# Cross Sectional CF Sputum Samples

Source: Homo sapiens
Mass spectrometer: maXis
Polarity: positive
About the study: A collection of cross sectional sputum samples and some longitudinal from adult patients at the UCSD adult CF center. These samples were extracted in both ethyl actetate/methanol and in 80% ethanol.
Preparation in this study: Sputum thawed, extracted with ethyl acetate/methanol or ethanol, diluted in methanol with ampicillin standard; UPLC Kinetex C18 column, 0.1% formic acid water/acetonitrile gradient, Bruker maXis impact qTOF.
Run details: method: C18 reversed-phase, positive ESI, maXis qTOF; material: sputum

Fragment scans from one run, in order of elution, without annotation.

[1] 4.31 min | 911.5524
683.4115=100
666.3917=39
570.3204=38
684.4174=32
689.3575=29
129.1057=24
475.2289=24
529.2176=23
443.2363=23
142.9432=22
344.2859=22
209.1202=22
581.3314=22
201.1239=22
367.1159=21
401.2363=21
464.2209=21
257.1240=21

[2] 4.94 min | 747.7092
159.0798=100
246.0906=66
333.1205=42
104.0513=40
202.0822=37
185.0947=36
703.6721=29
113.0694=29
660.3563=27
247.1000=23
716.8956=22
734.3442=21
201.0669=20
703.3738=20
586.7995=19
517.3170=19
335.1245=18
562.2466=18

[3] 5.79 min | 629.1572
453.1243=100
629.1589=37
454.1338=24
240.2404=18
432.1213=17
389.1913=17
156.8191=16
391.0995=16
115.9646=15
339.1122=15
384.8346=15
285.1799=14
389.4815=14
311.9733=14
344.1497=14
435.1121=14
342.0582=14
343.1842=14

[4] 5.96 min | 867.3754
453.1671=100
454.1706=34
437.1860=14
438.2063=13
490.3012=9
135.0110=8
455.1687=8
438.1764=7
476.2346=7
576.7103=7
425.1517=7
454.0487=7
734.3766=7
302.1187=7
456.1551=6
227.1046=6
863.4074=6
242.0770=6

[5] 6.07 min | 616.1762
616.1769=100
557.1619=29
558.1675=21
437.1912=15
614.1827=8
201.1456=8
323.1745=8
84.0793=8
498.1998=7
558.2238=7
261.2253=7
308.7722=7
603.4863=7
107.1003=7
554.9802=7
559.1319=7
87.0954=6
185.0105=6

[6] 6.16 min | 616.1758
616.1765=100
557.1616=45
558.1651=14
614.1885=9
337.2689=7
556.1788=5
559.1775=5
555.1730=4
543.1470=3
444.3168=3
557.2910=3
589.7014=3
394.3336=3
338.2738=3
438.2050=3
457.2345=3
437.7499=2
455.9022=2

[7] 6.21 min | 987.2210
358.1726=100
359.1751=26
261.1250=10
360.1807=9
471.2581=9
147.0734=7
472.2646=6
212.0993=6
341.1457=6
574.2423=5
135.0092=4
86.1008=4
359.2551=4
872.1043=4
342.1568=4
689.3375=4
825.7715=4
72.0614=3

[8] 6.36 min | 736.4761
437.1953=100
438.2019=49
181.8913=13
231.0948=12
320.1655=11
86.0964=11
515.1633=10
435.1877=10
322.2739=10
439.1852=10
347.0842=10
386.1345=10
389.3286=9
459.2364=9
326.1441=9
327.1824=9
564.1342=9
261.1227=9

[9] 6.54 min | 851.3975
437.1937=100
438.1906=33
439.1852=13
242.1546=11
316.0561=9
542.3055=9
440.2054=8
231.1673=7
379.2782=7
446.8643=7
136.0759=7
220.9488=7
473.0995=7
183.1105=7
470.9530=7
807.9849=7
734.3011=6
351.1998=6

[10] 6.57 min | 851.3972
437.1938=100
438.1933=16
439.1959=11
808.0186=10
518.3890=9
476.1911=8
518.3148=7
120.0784=7
436.4237=6
348.1621=6
376.1443=6
518.9459=6
253.2163=6
309.3204=6
232.0957=6
379.2737=6
404.9318=6
464.2805=6

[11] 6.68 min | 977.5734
496.3391=100
518.3210=47
454.2979=40
104.1102=26
497.3391=26
339.2899=24
502.2913=18
459.2515=15
393.2487=14
184.0730=14
455.2997=13
519.3483=12
797.4777=12
478.3132=11
444.4467=11
434.4868=11
340.2771=11
146.9785=10

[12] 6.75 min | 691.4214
544.3343=100
545.3262=21
546.3377=17
129.1039=15
186.9503=13
691.4150=13
120.0809=13
393.2492=12
459.2237=12
232.1234=11
574.2695=11
592.2729=11
164.9864=11
284.1906=11
200.1433=11
275.0230=11
420.0319=11
533.3834=11

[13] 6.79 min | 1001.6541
522.3538=100
184.0737=30
523.3558=23
544.3433=22
524.3609=18
524.2798=17
480.3167=16
518.3228=10
481.3209=10
519.3256=10
339.2867=8
502.3011=7
481.2920=7
499.5322=6
526.3046=6
545.3379=6
201.1260=6
504.3602=6

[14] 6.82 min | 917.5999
480.3058=100
438.2969=84
339.2882=69
482.2597=43
481.3092=39
340.2903=34
439.3055=33
462.2929=30
482.3633=21
483.2658=19
419.2519=17
460.2842=15
482.3162=15
463.2943=15
308.2936=15
484.2834=13
482.2996=13
341.3067=13

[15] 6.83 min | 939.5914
502.2910=100
544.3454=36
503.2917=33
522.3541=25
459.2477=24
504.3443=21
421.2145=19
482.2628=18
505.3407=18
496.3430=17
438.3106=16
184.1100=14
314.2988=14
181.2164=13
230.0807=13
399.1730=13
526.4691=13
402.9671=13

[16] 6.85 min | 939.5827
504.3419=100
502.2894=85
544.3380=63
104.1076=62
482.3576=24
545.3411=21
480.3287=19
460.2754=18
864.4614=17
504.0704=17
503.2406=17
523.3630=17
314.2848=16
411.1693=16
357.1825=15
585.4620=15
266.2816=15
564.0167=15

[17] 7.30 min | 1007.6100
526.2887=100
527.2928=30
482.3170=27
504.3047=21
464.3145=15
483.3378=15
526.3369=15
453.3002=12
524.3730=11
530.3484=11
184.0699=11
505.2963=10
399.1887=10
429.2201=10
787.1102=10
505.3498=10
526.3845=9
630.2957=9

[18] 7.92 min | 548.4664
270.2767=100
219.1748=71
548.4685=41
271.2819=20
220.1754=18
88.0741=15
401.2555=11
106.0887=7
205.1178=7
429.7840=7
170.0600=7
205.1576=6
365.1531=6
167.0455=6
205.0637=6
282.1196=6
221.1792=6
95.0908=6

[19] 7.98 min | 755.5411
401.2657=100
377.2645=38
402.2708=30
378.2777=20
184.0767=17
235.7844=16
222.8828=13
403.2600=12
378.2722=12
308.3045=12
578.5556=11
204.0574=11
466.3013=11
274.1007=11
323.0211=10
272.1853=10
400.9462=10
584.4231=10

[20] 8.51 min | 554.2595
554.2604=100
419.1759=19
137.0747=16
552.3915=16
376.2604=15
514.4593=15
339.1926=13
109.0949=13
545.2892=13
420.1831=13
419.2171=12
551.2287=12
551.2940=12
180.9540=12
196.0832=12
121.0893=12
523.2712=12
227.8273=11

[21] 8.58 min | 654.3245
581.2449=100
637.3019=55
638.3107=54
582.2522=32
525.1783=32
583.2581=16
393.0862=15
581.3349=14
639.3098=13
200.1291=11
469.1339=11
128.9141=10
219.1793=10
133.0824=10
134.1071=10
117.0740=9
526.1844=9
124.0937=9

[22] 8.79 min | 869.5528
553.2545=100
554.2604=22
554.3428=13
302.1014=11
555.2646=10
549.0775=10
88.9023=10
135.0040=9
560.8895=8
581.1921=8
107.9661=8
607.5649=8
556.2652=8
146.9808=7
421.8911=7
478.3236=7
370.9634=7
408.8818=7

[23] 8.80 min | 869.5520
553.2531=100
554.2593=38
162.0527=19
347.8510=18
316.7525=16
436.6982=16
695.4801=16
422.7861=16
293.9784=16
793.6986=16
800.8610=15
293.1643=14
337.1094=14
411.3741=14
459.0231=14
479.2678=14
650.6243=14
339.1047=14

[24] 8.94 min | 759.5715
184.0730=100
185.0768=25
274.0935=20
146.9816=17
759.5773=16
168.9935=13
433.8236=12
607.5848=12
149.0583=12
368.9843=12
86.0981=12
506.9652=12
189.0296=11
465.2963=11
217.9212=11
211.1285=11
570.9765=11
202.0881=11

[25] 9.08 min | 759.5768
184.0718=100
185.0772=11
381.2894=11
423.0349=10
756.5431=9
121.8955=9
146.9841=9
283.0215=9
133.0913=9
165.8886=9
351.2214=8
756.2348=8
186.0830=8
367.1954=8
484.3069=8
55.9533=8
161.0998=8
476.3037=8

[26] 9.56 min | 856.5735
856.5715=100
184.0772=89
185.0723=28
854.6827=26
462.3333=16
484.8669=16
853.5280=16
315.1618=15
491.1378=15
403.2171=14
283.0080=14
441.2289=12
727.4310=12
168.0488=12
733.7607=12
822.4769=12
354.2979=12
854.4492=12

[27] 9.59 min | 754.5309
184.0738=100
146.9826=11
695.4558=9
549.4900=6
695.5338=6
329.2511=6
550.5004=6
476.3300=6
278.2197=5
555.0480=5
166.0680=5
86.0908=5
613.5596=5
693.4355=5
527.9833=5
149.1312=5
549.5493=5
604.9908=5

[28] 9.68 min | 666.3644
621.3090=100
509.1844=71
622.3080=68
271.2049=32
215.1438=29
335.1700=26
336.1782=23
565.2479=23
510.1863=20
223.0531=20
454.1136=17
433.1543=16
565.3172=16
664.4932=15
297.1218=14
567.2437=14
176.0639=13
83.0523=13

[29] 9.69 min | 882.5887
882.5894=100
184.0707=17
260.1686=14
150.1158=14
643.2867=14
233.0230=13
880.4972=12
283.0212=11
312.0215=11
672.5113=10
562.9289=9
186.0700=9
162.0548=9
410.4744=9
603.5225=9
259.2044=8
528.2245=8
659.3036=8

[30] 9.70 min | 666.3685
621.3093=100
509.1849=46
510.1818=28
622.3112=27
271.2064=22
215.1440=21
453.1235=21
335.1795=16
565.2430=16
566.2597=15
623.3186=14
433.1491=13
279.1100=12
454.1266=11
217.0886=11
621.4105=11
280.1181=11
567.2508=10

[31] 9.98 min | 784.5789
184.0723=100
725.5335=14
185.0780=13
781.5398=13
780.5481=12
726.6168=11
76.8781=9
134.0130=9
283.8961=9
324.3126=9
781.5925=8
340.2779=8
420.8722=8
202.9063=8
722.4667=8
148.0340=8
563.5119=8
167.9722=7

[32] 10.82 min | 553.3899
313.1806=100
314.1824=36
553.3859=24
550.6301=23
551.6295=11
263.1971=9
312.1582=9
462.5052=7
226.2548=7
190.0260=7
216.0006=7
264.2737=7
315.1701=7
551.5953=6
91.0824=6
219.0616=6
300.8177=6
162.0527=6

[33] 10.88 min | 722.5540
722.5517=100
184.0693=27
216.9219=25
666.4789=22
364.2543=20
361.2663=19
189.1584=18
226.9480=17
453.9054=17
244.9654=16
298.9416=16
280.9890=15
541.4202=15
472.2264=15
475.8795=14
352.9031=14
203.1773=14
391.0523=14

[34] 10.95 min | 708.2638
667.2435=100
669.2330=45
668.2400=37
670.2407=28
708.2648=26
607.3903=19
184.0716=16
218.9111=14
687.2444=13
176.0662=12
664.7960=11
685.2427=10
245.9490=10
653.2755=10
421.2049=10
175.1499=9
165.1213=9
185.0664=9

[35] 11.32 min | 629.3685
629.3698=100
175.1363=15
135.0821=14
395.0033=13
381.0244=13
496.2710=13
184.8866=12
337.0889=12
609.4070=12
619.7067=12
195.0648=11
356.0766=11
218.9165=11
450.4032=11
216.9226=11
445.8415=10
255.0535=10
383.1732=10

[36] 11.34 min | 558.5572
558.5581=100
226.9483=39
216.9241=36
158.9658=33
190.0187=31
162.9998=30
218.9173=28
90.9795=28
298.0312=26
342.8916=25
233.0241=23
145.9314=22
125.0939=22
422.8578=22
555.5659=22
227.9524=21
287.0279=21
231.9526=21

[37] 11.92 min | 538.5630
282.2767=100
536.5806=51
283.2796=22
281.2939=19
218.9192=17
147.0099=9
210.1245=9
341.1941=9
90.9741=9
122.0184=9
200.9593=9
117.9876=9
299.3120=9
134.0195=8
283.0316=8
300.0075=8
479.3412=8
253.2542=8

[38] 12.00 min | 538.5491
536.5730=100
282.2798=77
299.3064=74
281.2979=32
226.9507=22
300.3075=21
190.0220=20
300.3261=19
217.0829=17
534.0304=17
111.1119=14
135.0063=14
283.0888=14
343.2281=12
218.9262=12
393.1778=12
536.3989=12
535.8235=11

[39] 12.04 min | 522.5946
522.5923=100
480.5143=18
492.5323=13
233.0238=11
357.8700=10
163.0014=9
517.0555=9
495.9798=9
190.0234=8
330.0401=8
470.2328=8
218.9168=8
135.0047=8
254.2966=7
167.0046=7
216.9467=7
191.0139=7
127.1328=7

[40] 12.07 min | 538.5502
536.5745=100
282.2772=70
299.3060=38
281.2923=29
216.9182=28
299.3390=19
162.9980=18
520.5347=17
163.8697=15
282.9384=15
220.9458=14
300.3116=14
158.9675=13
282.3217=12
266.7549=12
200.8581=12
236.8966=12
288.9454=11

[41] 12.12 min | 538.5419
536.5740=100
299.3045=44
282.2811=36
281.2909=26
218.9182=22
300.3029=19
216.9248=14
187.9295=14
309.3235=13
281.1881=13
206.8918=12
228.0218=11
300.9962=11
243.9390=11
254.2809=11
133.0839=10
534.4058=10
241.8601=10

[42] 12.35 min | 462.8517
158.9621=100
226.9647=71
148.0051=68
104.0111=67
235.1321=60
90.9745=58
105.0003=58
405.2535=49
120.0027=46
137.0728=43
216.9284=42
262.9962=42
258.0964=42
172.0469=38
326.0910=38
183.9781=37
389.2668=37
154.8419=36

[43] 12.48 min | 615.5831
615.5771=100
163.0027=27
165.0045=19
226.9504=17
158.0244=17
65.8931=16
87.9734=16
239.9853=16
216.9349=15
233.0344=15
288.1222=15
102.1255=15
213.9725=14
130.1362=14
241.1971=14
336.9018=14
307.0915=14
445.8152=14

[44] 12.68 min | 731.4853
686.4379=100
687.4372=60
688.4366=22
90.9780=18
117.0932=18
607.3680=17
183.2070=16
685.4440=16
206.8938=15
191.0136=15
344.0278=15
256.8259=14
233.0131=14
474.0159=14
572.8497=14
613.4792=14
107.9867=13
336.8495=13

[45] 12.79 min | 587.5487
587.5472=100
226.9524=29
206.8904=24
208.8907=21
200.9590=18
158.9631=18
216.9254=16
176.0058=15
320.8727=15
104.0100=14
186.9877=14
527.1103=14
123.1143=13
227.9798=13
90.9768=13
342.7598=13
282.9778=12
147.0216=12

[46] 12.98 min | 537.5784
537.5797=100
282.2812=57
299.3066=37
216.9198=35
281.2958=29
284.3018=29
80.9485=26
403.2730=25
330.8740=24
212.0739=24
177.0572=22
172.1869=22
254.2735=21
299.3603=21
254.9272=20
176.0560=20
285.2967=20
273.0772=19

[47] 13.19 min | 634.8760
226.9525=100
90.9777=44
158.9637=20
190.0210=17
216.9175=17
392.1861=16
227.9659=16
252.8808=16
255.0521=16
162.0708=15
234.0327=15
364.8878=14
115.1357=13
302.8422=12
324.8069=12
218.9238=12
226.9884=12
125.9812=12

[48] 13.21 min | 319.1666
319.1707=100
213.1143=70
237.1139=67
238.1090=28
278.1369=18
279.1467=15
135.0943=14
304.1820=14
149.0683=14
261.1355=13
236.1355=13
118.0634=13
156.0549=12
184.8989=12
133.0824=12
240.1234=12
214.1349=11
212.1035=11

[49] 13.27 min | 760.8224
184.0743=100
352.9043=21
151.1653=15
308.3008=14
727.4969=13
148.9372=13
217.9303=12
299.0550=12
158.9575=10
185.0760=10
228.9630=10
303.1391=10
363.0102=10
744.8537=10
418.8469=10
687.7759=10
294.9336=10
336.9594=10
